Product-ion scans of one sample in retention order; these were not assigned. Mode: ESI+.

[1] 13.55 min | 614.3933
89.0595:3 301.1392:6 614.3900:100

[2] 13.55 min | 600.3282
89.0597:5 105.0694:19 301.1409:12 600.3259:100

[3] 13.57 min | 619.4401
105.0691:4 301.1412:15 302.1457:5 339.2516:3 558.0157:3 619.4385:100

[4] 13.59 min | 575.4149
105.0692:5 575.4124:100

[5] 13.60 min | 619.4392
105.0701:4 301.1402:16 302.1435:3 339.2516:5 540.0063:4 619.4377:100

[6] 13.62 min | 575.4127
105.0696:3 575.4130:100

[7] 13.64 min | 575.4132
105.0702:4 575.4124:100

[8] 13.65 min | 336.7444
95.0846:23 112.0285:31 131.0016:73 149.0128:30 224.1356:43 280.2518:50 281.1784:35 317.2000:43 336.7442:100

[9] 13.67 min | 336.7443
131.0013:98 149.0130:61 224.1348:50 280.2483:64 281.1793:58 336.7435:100

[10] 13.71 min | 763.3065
281.0992:11 299.1099:3 367.1347:6 385.1472:4 453.1722:6 539.2092:5 625.2472:5 711.2824:4 760.2957:3 760.7974:7 761.3012:4 763.3065:100

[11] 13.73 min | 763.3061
155.0703:3 281.1002:8 299.1104:5 367.1369:8 385.1478:4 453.1731:5 539.2097:4 760.2984:4 760.8009:9 761.3032:5 763.3052:100

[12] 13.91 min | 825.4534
199.0946:3 825.4546:100

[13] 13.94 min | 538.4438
83.0857:5 123.1160:3 351.3232:50 352.3259:13 377.3385:73 378.3419:14 417.3705:49 418.3729:13 473.4335:6 491.4431:20 492.4450:4 538.4427:100

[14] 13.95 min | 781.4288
171.0638:3 781.4264:100

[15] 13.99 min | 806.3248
69.0326:2 155.0702:3 281.0988:5 299.1088:3 367.1371:6 385.1459:4 453.1716:4 471.1868:2 539.2079:3 625.2442:2 711.2803:3 711.7852:2 803.3138:3 803.8179:6 806.3235:100

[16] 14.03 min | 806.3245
69.0320:2 155.0702:4 195.0620:1 281.1010:8 299.1118:5 367.1367:10 368.1402:2 385.1478:6 401.1128:2 453.1736:8 454.1760:2 471.1826:3 539.2091:4 557.2179:2 625.2450:3 711.2830:3 803.3151:3 803.8207:6 804.3184:3 806.3240:100

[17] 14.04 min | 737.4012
199.0946:9 287.1473:5 737.4006:100

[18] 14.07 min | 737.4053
127.0359:5 156.0759:4 199.0927:8 737.4009:100

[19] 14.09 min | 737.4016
199.0934:5 287.1472:5 737.4010:100

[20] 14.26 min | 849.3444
69.0330:1 155.0706:4 281.0988:5 299.1094:2 367.1365:6 383.1008:2 385.1483:4 453.1733:5 471.1845:3 539.2093:3 625.2468:2 797.3196:2 846.3352:4 846.8380:5 847.3422:3 849.3423:100

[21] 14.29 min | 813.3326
155.0692:4 281.1003:4 367.1376:6 810.3243:6 810.8224:9 813.3310:100

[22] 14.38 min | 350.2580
112.0279:84 121.0341:15 131.0015:47 231.1426:59 295.1936:21 350.2576:100

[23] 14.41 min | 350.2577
112.0276:56 131.0012:33 223.0477:14 231.1431:31 350.2578:100

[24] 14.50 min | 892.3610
155.0706:2 367.1370:3 385.1471:2 453.1738:2 471.1831:1 539.2098:1 557.2187:1 754.3024:1 797.8242:1 889.3546:2 889.8594:2 890.3644:2 892.3613:100

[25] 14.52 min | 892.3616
155.0714:2 281.0982:2 299.1104:1 367.1370:3 368.1409:1 385.1476:2 453.1727:3 454.1775:1 471.1859:2 539.2101:2 540.2137:1 557.2228:1 625.2489:1 643.2598:1 711.2864:1 754.2981:1 754.8052:1 763.8093:1 797.3218:1 797.8242:1 798.3211:1 806.3226:1 840.3352:1 849.3439:1 889.3542:2 889.8525:2 890.3653:2 892.3609:100

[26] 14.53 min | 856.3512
155.0701:1 281.1013:1 367.1377:3 385.1453:2 453.1735:2 853.3401:2 853.8479:2 854.3448:2 856.3506:100

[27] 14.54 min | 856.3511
155.0694:2 281.1002:2 299.1101:1 367.1353:4 381.1528:2 385.1450:2 453.1742:3 471.1844:1 539.2103:2 761.8063:1 853.3409:2 853.8477:3 854.3488:2 856.3501:100

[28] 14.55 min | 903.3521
281.1000:3 303.0808:4 367.1370:5 389.1192:10 475.1555:6 476.1578:2 561.1909:4 647.2299:2 731.2775:3 731.7809:2 774.2993:4 774.8043:4 817.3119:2 860.3315:4 860.8400:4 861.3327:2 900.3446:6 900.8471:5 901.3461:5 901.8466:3 903.3519:100

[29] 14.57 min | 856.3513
155.0703:2 239.2376:2 281.1017:2 313.2749:2 367.1382:3 385.1473:2 453.1733:3 523.3832:3 523.8875:1 804.3237:1 853.3470:2 853.8452:4 854.3510:3 856.3512:100

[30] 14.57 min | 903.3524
281.1024:3 303.0812:4 367.1378:4 389.1190:9 453.1733:2 475.1571:7 561.1913:5 731.2797:4 731.7806:2 732.2836:2 774.3016:5 817.3138:2 860.3379:6 860.8348:5 861.3366:2 900.3493:3 900.8519:4 901.3477:4 903.3544:100

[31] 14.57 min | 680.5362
231.1435:4 350.2586:20 350.7598:9 351.2615:2 353.2666:100 354.2700:20 515.3966:12 515.8981:7 516.4001:2

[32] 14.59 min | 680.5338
231.1432:4 350.2581:19 350.7600:8 353.2662:100 354.2698:21 515.3964:10 515.8979:7 516.4001:2

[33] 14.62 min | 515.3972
81.0693:3 85.1004:6 95.0857:5 109.1006:4 112.0279:31 131.0006:13 149.0122:4 223.0492:25 231.1429:34 240.1485:4 295.1949:14 313.2057:12 331.2154:11 350.2580:100 350.7586:36 351.2594:9 359.2652:6 387.2393:12 515.3945:45

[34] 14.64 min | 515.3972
85.1008:6 95.0843:6 112.0276:26 121.0332:6 131.0010:14 223.0489:21 231.1430:37 240.1481:4 295.1942:16 313.2054:9 331.2153:9 350.2573:100 350.7580:35 351.2599:11 387.2404:17 515.3948:41

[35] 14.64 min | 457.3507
130.0648:4 144.0809:10 168.0804:9 382.3483:9 438.3375:15 439.3385:8 455.3628:10 457.3491:100

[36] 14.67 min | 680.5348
231.1429:4 350.2576:20 350.7592:9 351.2611:2 353.2656:100 354.2695:21 515.3950:11 515.8969:7 516.3980:3

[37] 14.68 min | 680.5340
231.1430:6 350.2581:21 350.7596:9 351.2608:2 353.2660:100 354.2696:20 515.3956:13 515.8976:9 516.3978:3

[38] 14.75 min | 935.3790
155.0703:2 281.1000:1 367.1362:2 385.1466:1 453.1732:2 471.1834:1 539.2095:2 557.2217:1 625.2509:1 711.2827:1 797.3185:1 797.8251:1 806.3200:1 840.3367:1 883.3525:1 932.3708:2 932.8753:2 933.3796:2 935.3782:100

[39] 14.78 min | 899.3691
69.0334:1 155.0701:1 281.0993:1 287.1938:2 299.1098:1 367.1353:2 381.1558:1 385.1460:2 453.1696:1 467.1861:1 471.1817:1 539.2100:1 896.3549:2 896.8635:2 897.3676:2 899.3676:100

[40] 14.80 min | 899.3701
69.0327:1 155.0704:1 281.0996:1 287.1962:1 367.1364:2 381.1512:1 385.1469:2 453.1738:2 467.1898:1 471.1834:1 539.2087:1 553.2258:1 625.2455:1 896.3608:2 896.8635:3 897.3701:2 899.3677:100

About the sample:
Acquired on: impact II
Run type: blank
Method: positive mode, impact II
Dataset: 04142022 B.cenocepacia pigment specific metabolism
